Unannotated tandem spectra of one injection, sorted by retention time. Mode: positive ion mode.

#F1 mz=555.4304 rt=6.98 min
89.060 24
133.086 30
255.232 999
256.235 174
537.401 125
538.405 49
555.431 66

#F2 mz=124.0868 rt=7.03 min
107.063 44
124.087 999

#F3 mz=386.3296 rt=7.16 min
81.070 80
89.058 72
95.088 193
124.119 98
135.115 56
147.066 66
177.163 72
207.206 101
217.195 72
247.231 56
266.286 546
284.292 103
286.299 74
308.293 90
309.315 106
326.305 999
327.032 90
327.301 228
344.312 72
368.327 352
369.327 185
384.392 66

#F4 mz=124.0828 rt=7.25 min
123.091 154
123.325 23
124.041 107
124.087 999

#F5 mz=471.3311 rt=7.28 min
81.074 48
96.090 60
133.087 50
149.096 77
167.062 48
193.090 64
195.091 52
211.104 52
218.137 48
234.235 58
241.135 48
250.251 62
273.183 52
275.211 83
292.224 50
303.145 64
349.290 62
373.125 66
408.887 62
467.304 48
469.321 106
471.330 999

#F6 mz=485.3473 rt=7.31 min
83.084 45
97.105 49
115.044 53
120.970 75
124.119 45
147.111 76
175.131 65
177.111 49
186.121 64
221.129 45
225.096 47
227.175 49
285.263 51
295.260 44
312.296 60
314.272 55
349.818 47
421.250 62
447.178 47
483.273 60
483.781 82
485.342 999

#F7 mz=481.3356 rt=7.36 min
87.044 31
89.060 166
102.067 20
131.069 24
133.085 272
155.098 26
177.113 122
199.124 32
221.138 44
239.238 49
283.263 999
284.267 183
309.191 20

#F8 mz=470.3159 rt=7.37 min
75.068 28
89.060 57
95.086 49
133.082 31
149.090 31
155.102 28
166.088 69
177.113 31
188.105 47
219.213 26
239.237 50
240.236 29
245.020 31
281.249 32
283.264 999
284.269 301
285.280 43
298.171 28
409.332 32
449.370 34
467.535 42
470.319 172

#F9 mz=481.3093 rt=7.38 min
81.070 14
87.045 14
89.060 109
131.074 17
133.085 129
137.133 14
146.094 18
155.101 27
175.095 13
177.113 35
221.142 29
239.243 15
265.164 20
283.264 630
284.268 100
285.270 16
309.189 15
470.822 20
481.307 999

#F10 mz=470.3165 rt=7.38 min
81.070 24
89.061 91
95.086 61
133.085 61
144.077 21
166.090 43
177.113 33
239.236 34
283.263 999
284.267 185
285.268 48
470.318 50

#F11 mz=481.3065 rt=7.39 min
83.085 12
87.046 9
89.061 73
90.064 12
95.086 11
124.082 21
131.074 14
133.086 53
166.090 9
177.111 43
221.138 22
222.138 10
232.130 9
239.235 42
243.150 10
245.225 9
283.263 390
284.267 52
285.268 11
415.257 9
479.341 18
481.307 999

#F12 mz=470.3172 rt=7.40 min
81.070 38
89.060 82
97.104 31
109.101 46
121.103 26
133.087 70
135.104 22
137.133 27
177.111 42
188.107 45
223.168 20
239.243 51
241.242 24
283.263 999
284.267 192
333.185 37
467.543 36
467.784 20
470.324 21

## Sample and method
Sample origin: Homo sapiens
Instrument: maXis
Study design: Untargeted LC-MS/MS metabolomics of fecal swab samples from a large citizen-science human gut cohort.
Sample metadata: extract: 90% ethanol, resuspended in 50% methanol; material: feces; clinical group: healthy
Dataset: AmericanGut3K dataset
Repository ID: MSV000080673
